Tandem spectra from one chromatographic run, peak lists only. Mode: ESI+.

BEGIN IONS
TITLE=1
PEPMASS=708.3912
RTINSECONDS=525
244.1306 100
245.1295 11
147.0767 11
178.9445 10
269.1562 9
130.0508 9
366.2032 8
119.0517 7
409.1786 7
451.2929 7
197.1232 6
367.2083 6
437.1528 6
323.1220 6
431.2362 5
181.1813 5
246.1262 5
375.1537 5
268.1427 5
401.1557 5
353.1906 5
264.1707 5
348.0870 5
241.0900 5
278.0004 5
316.1380 5
324.2027 5
209.1875 5
217.1190 5
231.0488 5
241.1366 5
312.9063 5
480.1962 5
END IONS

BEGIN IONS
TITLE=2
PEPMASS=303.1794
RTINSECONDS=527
171.0135 100
221.1011 19
155.0183 17
172.0138 11
137.0074 9
191.0097 8
173.0043 7
156.0202 6
126.0496 5
193.0211 5
121.0116 5
192.0122 5
237.1004 5
210.0810 5
303.1833 5
289.0731 5
209.0601 5
213.1212 5
END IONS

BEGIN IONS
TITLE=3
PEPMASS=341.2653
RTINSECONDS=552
341.2650 100
185.0711 12
133.0700 5
167.0616 5
323.1136 4
100.0792 4
165.0143 4
214.0642 4
299.1707 3
END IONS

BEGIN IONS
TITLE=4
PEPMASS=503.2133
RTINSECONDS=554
229.0956 100
184.0754 46
185.0766 12
183.1005 9
156.0800 9
230.0966 9
156.9674 6
188.0728 6
130.0638 6
229.0544 6
284.1517 5
299.1434 5
257.0840 5
500.1791 5
155.1194 5
282.1615 4
198.0567 4
270.2475 4
118.0649 4
222.1279 4
154.1243 4
156.0543 4
423.1770 4
245.1178 4
410.0642 4
173.0692 4
193.1161 4
END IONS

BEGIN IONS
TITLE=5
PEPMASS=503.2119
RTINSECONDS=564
229.0968 100
184.0746 36
183.0914 23
230.1021 7
185.0746 6
158.9645 5
188.0658 5
178.9418 5
283.1363 4
232.9912 4
199.1145 4
211.0801 4
211.0397 3
227.1015 3
257.0934 3
205.1165 3
298.9907 3
107.0860 3
255.1521 3
288.1093 3
328.1586 3
132.0748 3
120.0505 3
364.1933 3
281.0583 3
212.0806 3
225.2016 3
459.3520 3
294.1545 3
END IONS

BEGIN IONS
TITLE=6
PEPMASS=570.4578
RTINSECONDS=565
133.0859 100
371.2294 71
177.1127 48
283.1795 11
327.1977 10
195.1212 9
134.0900 9
178.1161 9
221.1358 7
372.2323 6
239.1464 4
371.1889 4
570.4564 3
222.1444 3
275.0545 3
289.1396 2
284.3040 2
256.0690 2
373.2309 2
234.0132 2
175.0938 2
120.0795 2
361.2412 2
214.0042 2
219.0648 2
353.2198 2
283.0140 2
131.0687 2
258.0410 2
315.1235 2
341.0605 2
184.1371 2
503.1783 1
273.0760 1
568.2772 1
355.0810 1
END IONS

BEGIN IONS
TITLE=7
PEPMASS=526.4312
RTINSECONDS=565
133.0863 100
327.2018 66
177.1141 51
269.1129 23
328.1974 18
481.1966 16
295.0925 13
239.1524 12
283.1745 9
134.0884 8
170.0462 7
482.2081 7
352.1824 7
211.0056 6
305.1391 6
335.1438 5
265.1553 5
205.0704 5
178.9378 5
195.1224 5
170.0691 5
329.2011 5
264.0585 4
236.1044 4
270.1308 4
353.1604 4
END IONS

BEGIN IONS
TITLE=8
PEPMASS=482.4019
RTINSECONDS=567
133.0846 100
283.1724 87
177.1103 37
195.1213 20
239.1474 15
284.1806 10
221.1357 5
480.2177 4
107.0523 4
234.0083 4
265.1765 4
134.0908 4
178.1146 3
279.1173 3
164.9273 3
148.0331 3
334.0959 3
240.1511 3
136.1060 3
287.0693 3
311.1278 3
287.1897 3
372.1232 3
END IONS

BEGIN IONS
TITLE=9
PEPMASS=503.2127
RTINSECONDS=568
229.0968 100
184.0750 64
183.0911 25
230.0984 11
188.0706 9
257.0852 9
178.9425 6
185.0786 6
199.1117 6
443.3284 5
130.0651 4
211.0866 4
157.0998 4
293.1273 4
258.0911 4
183.0673 4
486.2065 3
255.1473 3
328.1626 3
156.0782 3
229.0148 3
223.1472 3
159.0911 3
190.0435 3
201.1250 3
231.1144 3
380.2329 3
234.0121 3
134.9841 3
301.1295 3
176.0428 3
225.1351 3
347.1474 3
439.2039 3
136.0895 2
141.0886 2
END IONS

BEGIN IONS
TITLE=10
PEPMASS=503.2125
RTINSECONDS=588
501.3757 100
229.0969 79
184.0760 43
230.1007 12
183.0906 9
185.0799 9
130.0631 6
188.0734 5
257.0938 4
146.0599 3
283.1475 3
118.0644 3
501.3161 3
231.1008 2
356.1612 2
178.9434 2
186.1041 2
293.1343 2
199.1051 2
233.0005 2
184.0458 2
170.0585 2
209.0520 2
211.0870 2
162.0563 2
330.0905 2
457.1656 2
158.9657 2
168.0886 2
461.2688 2
245.0110 1
328.1665 1
263.0065 1
177.0340 1
200.1005 1
310.0536 1
END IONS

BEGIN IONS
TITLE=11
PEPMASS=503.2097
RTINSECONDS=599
229.0956 100
501.3722 76
184.0740 61
183.0923 23
230.1030 11
188.0682 9
185.0821 6
199.1046 4
328.1576 4
130.0502 3
146.0572 3
190.0691 3
159.0882 3
156.0828 3
211.1404 2
258.0968 2
301.0672 2
311.1468 2
257.1461 2
231.0770 2
235.1026 2
176.0676 2
210.0698 2
457.2117 2
293.1301 2
211.0864 2
249.9744 2
END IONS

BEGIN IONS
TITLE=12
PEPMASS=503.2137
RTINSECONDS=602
229.0970 100
184.0757 47
183.0895 24
501.3707 12
130.0641 11
230.0966 11
185.0798 9
199.1027 9
188.0694 7
257.0909 7
146.0611 5
159.0874 4
328.1644 4
293.1267 3
189.0733 3
213.1030 3
247.1245 3
311.1308 3
461.2611 2
255.1444 2
156.0842 2
227.1214 2
178.9419 2
265.1312 2
233.0897 2
114.0597 2
369.3032 2
327.2037 2
319.0899 2
175.0253 2
283.1461 2
103.0742 2
166.0804 2
170.0868 2
318.0813 2
158.0982 2
END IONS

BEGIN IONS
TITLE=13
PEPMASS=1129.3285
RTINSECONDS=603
355.0670 100
239.0957 72
429.0896 60
359.0256 55
299.0609 43
356.0701 36
430.0862 28
225.0379 21
357.0641 20
295.1013 20
431.0855 19
503.1102 17
373.0762 17
240.0932 16
360.0333 15
167.0576 14
300.0574 14
374.0859 11
226.0412 10
417.0221 9
301.0573 8
168.0593 8
313.1126 7
371.1072 7
297.0967 7
221.0816 7
489.0558 6
149.0445 5
432.0933 5
109.1030 5
418.9933 5
433.1017 5
1129.3168 5
303.0196 4
475.9986 4
504.1065 4
END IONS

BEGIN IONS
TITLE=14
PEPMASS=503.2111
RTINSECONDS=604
229.0958 100
184.0762 48
183.0914 24
230.0984 13
185.0794 9
501.3672 7
255.1460 6
231.1113 4
130.0641 4
199.1030 4
239.0875 4
188.0743 3
257.0905 3
159.0930 3
283.1448 3
146.0571 3
312.1269 3
124.0775 3
159.0422 2
311.1436 2
178.9489 2
196.0714 2
459.2188 2
229.0639 2
291.0947 2
247.1440 2
182.0806 2
194.0611 2
359.1974 2
158.9622 2
225.0952 2
240.0564 2
483.1211 2
141.1047 2
167.0478 2
233.1170 2
END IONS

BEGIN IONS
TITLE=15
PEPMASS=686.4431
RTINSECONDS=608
686.4446 100
178.9473 10
329.1501 8
556.1971 7
176.0724 7
229.0810 7
684.2557 7
683.3035 6
248.0984 6
456.2084 6
251.0893 6
132.9856 5
313.0511 5
230.1465 5
285.0596 5
439.2160 5
454.1773 5
182.2066 5
625.2913 5
315.1530 5
END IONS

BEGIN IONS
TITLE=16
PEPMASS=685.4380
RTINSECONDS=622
685.4415 100
497.2784 11
496.2631 10
609.3966 10
552.3266 7
308.1398 5
440.1959 5
230.1149 5
498.2726 5
310.0852 5
244.1318 5
133.0837 5
682.2706 5
553.3332 5
562.5552 4
353.2664 4
683.2468 4
555.2510 4
249.0348 4
257.0631 4
553.2280 4
155.0742 4
317.1441 4
664.4803 4
249.0035 4
539.9443 4
429.1992 4
209.0477 4
394.1141 4
355.1401 4
101.0628 4
194.1907 4
END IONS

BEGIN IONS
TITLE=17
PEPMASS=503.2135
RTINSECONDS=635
229.0968 100
184.0742 37
183.0932 16
188.0656 11
230.0983 9
156.0819 8
229.0586 6
255.1471 5
130.0666 4
310.1141 4
185.0744 4
439.1858 4
293.1489 3
116.1296 3
146.0593 3
273.1124 3
328.1561 3
356.1646 3
223.9964 3
265.1386 3
285.0816 3
218.1375 3
199.1007 3
485.3117 3
147.1164 3
284.1437 3
126.0887 3
343.0987 3
367.0121 3
148.0658 3
189.0681 3
221.1021 3
END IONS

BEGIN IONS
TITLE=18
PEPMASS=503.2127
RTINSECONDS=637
229.0966 100
184.0752 69
183.0904 18
230.0965 14
130.0636 11
156.0801 6
188.0721 6
229.1539 6
283.1509 5
185.0706 4
211.0756 4
232.1136 4
256.1775 4
226.0835 4
311.1483 3
97.9998 3
284.1630 3
178.0528 3
459.0725 3
211.0437 3
201.0982 3
156.0271 3
240.1265 3
240.2376 3
429.2098 3
134.0629 3
257.0900 3
345.1491 3
358.1185 3
190.0862 3
293.1310 3
340.1654 3
END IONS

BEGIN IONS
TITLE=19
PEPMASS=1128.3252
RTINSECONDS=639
355.0676 100
239.0959 67
429.0864 44
299.0590 43
430.0898 30
359.0265 25
225.0437 23
503.1087 22
240.0966 21
356.0720 20
221.0853 16
300.0646 15
295.0998 14
415.0313 14
167.0569 14
373.0824 14
431.0881 13
357.0708 11
281.0498 11
282.0550 9
559.5120 9
313.1175 8
505.0974 8
168.0573 8
361.0212 8
296.1145 7
374.0743 7
587.5465 7
358.0640 7
241.0917 7
360.0308 6
577.1169 6
227.0466 5
563.0753 5
671.0828 5
375.0811 5
END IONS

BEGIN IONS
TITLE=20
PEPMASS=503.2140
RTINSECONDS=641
229.0972 100
184.0755 74
230.1043 15
130.0670 14
188.0782 13
347.1771 11
185.0731 10
183.0899 9
146.0612 7
146.0264 7
231.0986 7
176.0704 7
175.0848 7
283.1555 6
314.1325 6
213.1260 6
197.1315 6
348.1776 6
273.0828 6
254.0231 6
143.0721 6
259.1176 6
196.0755 5
268.2335 5
272.0961 5
384.1900 5
97.0674 5
143.0447 5
372.1295 5
235.0543 5
249.0577 5
388.1273 5
154.1546 5
213.0994 5
257.0908 5
368.1607 5
END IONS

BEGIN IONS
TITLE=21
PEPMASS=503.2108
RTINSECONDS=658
229.0959 100
184.0753 46
183.0886 19
230.0982 16
229.0517 9
503.2135 9
235.1042 8
293.1156 8
265.1404 8
199.1082 7
370.1241 7
145.0256 7
175.0001 7
176.0659 6
254.9808 6
238.0914 6
343.0072 6
461.2696 6
110.0569 6
277.0860 6
228.9590 6
263.0923 6
136.0822 6
259.0201 6
278.9922 6
325.1059 6
END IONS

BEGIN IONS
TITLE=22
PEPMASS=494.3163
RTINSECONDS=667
253.0412 100
309.1037 84
365.1669 58
366.1686 15
271.0549 11
310.1077 9
327.1187 9
147.1141 9
254.0389 9
421.2299 7
350.1353 6
261.1210 5
437.1983 4
383.1765 3
491.3307 3
270.0480 3
177.0089 3
118.0645 3
272.0593 3
353.1473 2
175.0886 2
222.0899 2
251.0731 2
311.1095 2
108.0785 2
169.0523 2
311.1917 2
415.2848 2
END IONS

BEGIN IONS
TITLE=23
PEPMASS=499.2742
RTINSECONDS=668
499.2727 100
310.1048 14
311.1080 11
254.0489 11
229.0996 10
176.0615 9
245.0393 7
211.1077 7
184.0779 6
185.0811 6
251.0352 6
199.0896 6
217.0557 6
228.0251 5
497.3773 5
206.0486 5
223.0696 5
410.2071 5
399.1766 5
143.0807 5
483.1797 5
183.0880 5
END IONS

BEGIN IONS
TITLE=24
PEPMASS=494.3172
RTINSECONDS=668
253.0408 100
309.1046 100
365.1663 82
310.1089 19
366.1704 18
327.1181 13
421.2236 11
383.1769 10
147.1158 9
254.0391 8
271.0495 8
384.1835 5
195.0205 4
422.2281 4
328.1180 4
311.1119 3
161.1245 3
367.1763 3
204.0965 2
477.2907 2
177.0118 2
381.1271 2
365.1031 2
156.9549 2
184.0617 2
195.1194 2
294.0637 2
353.1423 2
148.1262 2
196.0202 2
206.0715 2
230.1679 2
407.1965 2
451.0412 2
249.0272 2
299.0413 2
END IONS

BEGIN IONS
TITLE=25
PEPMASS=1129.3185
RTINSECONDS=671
239.0952 100
355.0722 99
429.0863 93
299.0600 64
359.0274 47
356.0724 47
357.0666 36
225.0428 32
430.0868 31
167.0580 26
295.1019 24
300.0620 18
415.0392 18
240.0911 15
281.0515 15
431.0772 14
301.0650 14
503.1095 12
373.0791 12
419.0030 12
221.0871 11
361.0294 11
369.1204 11
370.1183 10
374.0850 10
313.1162 10
505.0919 9
448.0935 9
226.0501 8
360.0258 8
303.0141 7
416.0314 7
296.1012 7
490.0526 7
285.0026 7
489.0456 7
END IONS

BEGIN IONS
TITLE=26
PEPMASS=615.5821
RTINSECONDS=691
615.5773 100
559.5170 12
175.0230 10
232.0975 7
410.1898 6
384.1564 6
173.9594 6
233.0920 6
309.1296 6
298.0787 6
598.3234 6
207.0697 5
176.0724 5
203.0644 5
245.0980 5
347.0106 5
472.1195 5
560.1151 5
END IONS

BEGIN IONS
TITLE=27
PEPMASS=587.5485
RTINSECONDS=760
587.5445 100
381.2946 8
437.1821 8
162.0472 8
302.1706 8
243.0626 7
206.0463 6
398.1250 6
343.2067 6
472.1062 6
104.0090 6
384.1574 6
476.1097 6
358.0999 6
173.0763 6
205.0604 6
END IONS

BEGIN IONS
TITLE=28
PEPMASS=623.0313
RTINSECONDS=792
540.0042 100
623.0273 99
477.9877 32
558.0148 28
455.9896 25
475.9904 21
393.9699 16
415.9730 15
331.9517 13
541.0107 13
289.9467 10
413.9717 10
120.0816 8
245.9395 8
395.9694 8
478.9937 8
287.9455 7
125.9926 7
559.0143 7
352.9393 7
292.9175 7
227.9921 6
391.9724 6
373.9571 6
230.1142 6
183.1521 6
353.9529 6
204.9653 6
290.0133 5
291.9394 5
351.9494 5
410.1252 5
396.9543 5
493.9948 5
520.0025 5
602.0103 5
END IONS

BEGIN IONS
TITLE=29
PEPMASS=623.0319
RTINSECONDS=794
540.0043 100
623.0316 93
477.9891 44
558.0139 27
475.9896 26
455.9841 21
415.9686 17
393.9700 16
413.9774 15
331.9505 12
541.0027 11
559.0267 9
290.9268 9
349.9694 9
351.9618 8
457.9784 8
542.0054 7
478.9890 7
229.1509 7
287.9483 7
395.9646 6
353.9517 6
120.0792 6
520.0027 6
289.9403 5
197.1282 5
274.9309 5
411.9820 5
211.1392 5
226.1544 5
435.9768 5
373.9648 5
152.0568 5
309.9515 5
248.9811 4
416.9768 4
END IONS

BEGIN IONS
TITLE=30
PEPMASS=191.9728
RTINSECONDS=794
172.9565 100
150.9457 91
118.9198 75
167.9512 74
136.9306 69
135.0447 68
168.9585 65
188.9256 62
186.9685 52
188.9690 49
154.9412 48
125.9451 40
107.9578 39
134.0649 38
152.0236 38
108.9502 37
100.9947 36
155.9786 33
182.0128 33
137.0569 32
121.0604 31
END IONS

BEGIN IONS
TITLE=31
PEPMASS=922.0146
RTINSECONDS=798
922.0110 100
274.0935 18
244.1255 10
230.1160 10
838.3199 9
186.0755 8
286.1728 8
187.1062 8
171.0688 8
183.1510 8
791.4788 7
768.0561 7
120.0811 6
813.3430 6
197.0034 6
286.1373 6
224.1034 6
832.6484 6
245.1155 6
227.1088 6
541.2574 6
156.9658 6
209.0941 5
275.0910 5
314.1321 5
576.5333 5
733.1800 5
784.9373 5
500.2360 5
538.1793 5
538.3032 5
170.0770 5
204.0919 5
217.1144 5
628.8212 5
671.2683 5
END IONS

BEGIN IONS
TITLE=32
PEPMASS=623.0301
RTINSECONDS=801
540.0066 100
623.0319 81
477.9870 33
393.9681 25
558.0163 24
475.9940 22
455.9866 21
415.9749 13
413.9736 12
351.9632 10
331.9526 9
541.0005 7
289.9415 7
457.9801 6
274.9333 6
291.9334 6
309.9487 6
478.9900 5
559.0272 5
248.9766 5
373.9602 5
333.9497 4
494.0066 4
456.9890 4
349.9608 4
267.9349 4
269.9379 4
101.9917 4
125.9906 4
371.9655 3
311.9469 3
204.9733 3
292.9262 3
END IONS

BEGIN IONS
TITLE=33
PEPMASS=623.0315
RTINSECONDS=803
623.0305 100
540.0085 81
477.9887 43
558.0146 40
475.9895 23
415.9718 18
455.9842 17
393.9688 17
413.9726 16
541.0090 16
331.9515 15
351.9610 12
457.9808 8
248.9803 8
373.9593 8
289.9401 8
333.9498 7
353.9586 6
329.9643 6
395.9636 5
290.9268 5
206.9648 5
478.9900 5
496.0089 5
309.9453 5
394.9685 5
559.0174 4
291.9404 4
269.9396 4
287.9494 4
END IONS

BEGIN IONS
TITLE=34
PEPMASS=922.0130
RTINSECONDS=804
922.0095 100
229.1598 12
274.0896 10
204.0824 7
227.1037 7
230.1081 7
231.1142 6
138.0595 6
767.2440 5
828.3777 5
212.0936 5
299.1040 5
214.0589 5
794.0007 5
237.1248 5
900.9621 5
197.0420 4
590.7811 4
459.2082 4
245.1093 4
480.9207 4
709.9513 4
356.1802 4
344.1765 4
482.0066 4
152.0484 4
204.0460 4
839.3270 4
872.9301 4
106.0526 4
657.2325 4
416.9240 4
755.5801 4
245.1370 4
296.1991 4
300.0999 4
END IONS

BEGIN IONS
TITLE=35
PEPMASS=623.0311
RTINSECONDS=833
623.0316 100
540.0066 92
477.9902 44
558.0151 37
475.9955 30
393.9701 25
413.9757 21
455.9856 21
415.9680 16
331.9517 13
291.9410 10
541.0093 10
287.9460 9
289.9401 9
353.9543 8
351.9597 8
333.9476 7
416.9567 6
457.9756 6
292.9225 5
395.9636 5
478.9825 5
309.9534 5
559.0142 5
END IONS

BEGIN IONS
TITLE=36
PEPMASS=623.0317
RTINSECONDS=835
623.0319 100
540.0058 96
477.9884 37
558.0161 28
393.9720 18
475.9932 17
455.9844 16
415.9709 13
413.9767 13
541.0041 11
289.9394 9
331.9527 9
351.9608 6
353.9531 6
457.9818 5
269.9366 5
204.9728 4
520.0013 4
602.0221 4
352.9429 4
478.9970 4
395.9620 4
125.9897 4
373.9613 4
329.9550 4
391.9770 4
291.9361 4
349.9665 4
494.0096 3
END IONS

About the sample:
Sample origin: Staphylococcus aureus
Mass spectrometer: maXis
Study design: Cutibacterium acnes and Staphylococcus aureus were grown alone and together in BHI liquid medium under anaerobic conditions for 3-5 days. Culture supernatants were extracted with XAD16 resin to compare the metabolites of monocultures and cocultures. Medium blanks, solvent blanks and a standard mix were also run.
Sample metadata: setting: anaerobic culture; strain: JE2; treatment: monoculture; material: culture supernatant XAD16 extract; medium: BHI liquid medium; method: C18 reversed phase, ESI positive, maXis Q-TOF
Data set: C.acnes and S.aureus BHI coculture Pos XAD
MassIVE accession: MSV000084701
